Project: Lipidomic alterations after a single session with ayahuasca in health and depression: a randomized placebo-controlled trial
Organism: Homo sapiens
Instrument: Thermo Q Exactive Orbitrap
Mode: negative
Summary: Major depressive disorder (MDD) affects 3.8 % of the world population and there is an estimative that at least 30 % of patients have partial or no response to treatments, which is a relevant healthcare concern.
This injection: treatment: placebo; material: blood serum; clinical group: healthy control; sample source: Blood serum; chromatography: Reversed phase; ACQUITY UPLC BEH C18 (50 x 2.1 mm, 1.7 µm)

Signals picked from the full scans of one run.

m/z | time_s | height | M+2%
171.066 | 360 | 8.6e4 | -
369.301 | 360 | 7.5e4 | -
213.016 | 360 | 6.5e4 | -
415.307 | 361 | 1.9e5 | -
430.835 | 361 | 9.1e4 | -
285.207 | 361 | 8.0e4 | -
221.800 | 361 | 7.5e4 | -
406.936 | 361 | 7.0e4 | -
141.063 | 362 | 1.0e5 | -
843.594 | 362 | 8.3e4 | -
221.999 | 362 | 1.0e5 | -
412.950 | 362 | 8.6e4 | -
568.948 | 362 | 6.7e4 | -
224.023 | 363 | 9.3e4 | -
550.839 | 363 | 6.7e4 | -
303.145 | 364 | 6.7e4 | -
167.071 | 365 | 7.3e4 | -
479.324 | 366 | 8.2e4 | -
431.228 | 366 | 7.2e4 | -
223.798 | 366 | 6.9e4 | -
309.280 | 367 | 2.9e5 | -
140.973 | 367 | 1.2e5 | -
299.150 | 367 | 9.2e4 | -
129.019 | 367 | 8.0e4 | -
116.080 | 367 | 7.3e4 | -
146.918 | 367 | 6.6e4 | -
480.310 | 367 | 1.2e5 | -
217.086 | 367 | 1.1e5 | -
140.986 | 367 | 9.2e4 | -
136.863 | 367 | 8.6e4 | -
274.962 | 367 | 8.6e4 | -
233.979 | 367 | 6.9e4 | -
156.952 | 367 | 6.7e4 | -
415.198 | 367 | 6.6e4 | -
197.963 | 368 | 1.9e5 | -
146.960 | 368 | 1.3e5 | -
141.062 | 368 | 1.3e5 | -
283.155 | 368 | 8.2e4 | -
343.176 | 368 | 8.1e4 | -
234.929 | 368 | 7.7e4 | -
331.176 | 369 | 7.7e4 | -
229.144 | 369 | 7.1e4 | -
141.011 | 370 | 2.2e5 | -
283.192 | 370 | 6.5e4 | -
140.973 | 370 | 1.0e5 | -
171.066 | 370 | 9.1e4 | -
149.009 | 370 | 9.0e4 | -
230.028 | 370 | 8.4e4 | -
189.980 | 370 | 7.9e4 | -
213.114 | 370 | 6.7e4 | -
217.014 | 371 | 2.8e5 | -
217.108 | 371 | 1.0e5 | -
300.081 | 371 | 9.3e4 | -
572.805 | 371 | 6.8e4 | -
604.362 | 372 | 1.3e5 | -
169.123 | 372 | 8.5e4 | -
442.867 | 373 | 9.7e4 | -
286.951 | 373 | 7.6e4 | -
597.218 | 373 | 9.6e4 | -
257.103 | 373 | 9.0e4 | -
372.866 | 373 | 8.3e4 | -
301.129 | 373 | 6.9e4 | -
361.187 | 373 | 6.5e4 | -
240.946 | 374 | 7.7e4 | -
188.972 | 374 | 7.5e4 | -
285.207 | 374 | 6.9e4 | -
113.024 | 374 | 6.8e4 | -
169.017 | 374 | 6.7e4 | -
445.243 | 374 | 6.5e4 | -
385.971 | 375 | 1.2e5 | -
141.023 | 376 | 2.2e5 | -
347.878 | 376 | 6.9e4 | -
547.312 | 376 | 9.3e4 | -
253.145 | 376 | 7.8e4 | -
391.306 | 376 | 7.6e4 | -
389.182 | 376 | 7.4e4 | -
157.036 | 376 | 6.8e4 | -
290.906 | 376 | 6.7e4 | -
190.895 | 377 | 1.6e5 | -
428.915 | 377 | 1.0e5 | -
230.028 | 378 | 7.4e4 | -
357.192 | 378 | 7.3e4 | -
522.239 | 378 | 7.1e4 | -
142.910 | 378 | 8.3e4 | -
534.821 | 378 | 7.1e4 | -
229.108 | 378 | 7.0e4 | -
475.255 | 378 | 6.6e4 | -
259.155 | 379 | 9.0e4 | -
415.233 | 379 | 6.7e4 | -
165.041 | 379 | 6.7e4 | -
146.960 | 380 | 1.4e5 | -
189.980 | 380 | 9.8e4 | -
301.166 | 380 | 7.9e4 | -
431.228 | 380 | 7.8e4 | -
229.045 | 380 | 7.2e4 | -
129.019 | 380 | 7.2e4 | -
201.016 | 380 | 6.6e4 | -
211.932 | 380 | 6.5e4 | -
403.306 | 381 | 2.9e5 | -
216.919 | 381 | 1.5e5 | -
140.972 | 381 | 1.2e5 | -
483.263 | 381 | 1.1e5 | -
249.150 | 381 | 1.0e5 | -
218.963 | 381 | 8.7e4 | -
412.951 | 381 | 7.8e4 | -
591.280 | 381 | 7.7e4 | -
223.798 | 381 | 7.3e4 | -
225.149 | 381 | 7.2e4 | -
146.974 | 381 | 6.7e4 | -
141.011 | 382 | 2.5e5 | -
183.005 | 382 | 8.7e4 | -
131.061 | 382 | 8.0e4 | -
465.335 | 383 | 1.0e5 | -
387.203 | 383 | 8.0e4 | -
251.148 | 383 | 8.0e4 | -
469.311 | 383 | 7.8e4 | -
403.197 | 383 | 7.2e4 | -
245.103 | 383 | 6.7e4 | -
225.113 | 384 | 7.9e4 | -
213.113 | 384 | 7.7e4 | -
465.280 | 384 | 1.1e5 | -
356.977 | 384 | 9.3e4 | -
327.254 | 384 | 8.2e4 | -
619.300 | 384 | 7.1e4 | -
147.013 | 384 | 7.1e4 | -
215.165 | 384 | 6.9e4 | -
389.182 | 384 | 6.7e4 | -
343.176 | 384 | 6.6e4 | -
217.014 | 385 | 2.7e5 | -
141.022 | 385 | 2.1e5 | -
217.088 | 385 | 1.4e5 | -
149.009 | 385 | 7.2e4 | -
389.077 | 385 | 7.2e4 | -
113.024 | 385 | 6.7e4 | -
333.156 | 386 | 6.8e4 | -
149.061 | 387 | 9.5e4 | -
127.076 | 387 | 8.3e4 | -
522.239 | 387 | 6.7e4 | -
216.989 | 388 | 1.3e5 | -
276.931 | 388 | 9.5e4 | -
140.973 | 388 | 8.4e4 | -
125.900 | 389 | 9.1e4 | -
415.234 | 389 | 8.1e4 | -
257.240 | 389 | 7.6e4 | -
373.898 | 389 | 1.8e5 | -
225.149 | 389 | 7.9e4 | -
283.192 | 389 | 7.5e4 | -
211.931 | 389 | 6.6e4 | -
492.247 | 390 | 1.1e5 | -
173.045 | 390 | 9.5e4 | -
255.124 | 390 | 8.1e4 | -
172.106 | 390 | 7.5e4 | -
141.011 | 391 | 2.3e5 | -
116.080 | 392 | 7.8e4 | -
418.913 | 392 | 6.7e4 | -
372.866 | 392 | 8.8e4 | -
619.301 | 392 | 7.5e4 | -
301.166 | 392 | 7.0e4 | -
352.949 | 393 | 8.6e4 | -
356.977 | 393 | 7.9e4 | -
487.290 | 393 | 7.0e4 | -
465.335 | 394 | 9.7e4 | -
176.981 | 394 | 7.5e4 | -
293.945 | 394 | 6.7e4 | -
141.011 | 395 | 2.6e5 | -
580.362 | 395 | 1.9e5 | -
217.091 | 395 | 1.0e5 | -
111.020 | 395 | 9.7e4 | -
233.978 | 395 | 6.8e4 | -
361.187 | 395 | 6.6e4 | -
141.022 | 398 | 2.2e5 | -
423.384 | 398 | 9.6e4 | -
204.026 | 398 | 9.5e4 | -
298.247 | 398 | 8.0e4 | -
406.936 | 398 | 7.8e4 | -
249.150 | 398 | 7.5e4 | -
231.087 | 399 | 6.6e4 | -
508.813 | 400 | 7.9e4 | -
285.207 | 400 | 7.5e4 | -
229.108 | 400 | 7.1e4 | -
311.296 | 400 | 1.0e5 | -
142.910 | 400 | 7.9e4 | -
318.037 | 401 | 9.1e4 | -
216.920 | 402 | 1.1e5 | -
140.974 | 402 | 7.8e4 | -
407.282 | 402 | 7.1e4 | -
412.874 | 402 | 6.9e4 | -
165.056 | 403 | 7.9e4 | -
415.234 | 403 | 7.4e4 | -
139.023 | 403 | 7.6e4 | -
213.077 | 403 | 7.6e4 | -
217.017 | 404 | 1.2e5 | -
157.994 | 404 | 8.0e4 | -
375.203 | 404 | 7.0e4 | -
352.949 | 404 | 6.7e4 | -
433.955 | 405 | 9.5e4 | -
418.913 | 405 | 6.7e4 | -
223.134 | 405 | 6.6e4 | -
206.980 | 405 | 6.5e4 | -
146.960 | 406 | 1.3e5 | -
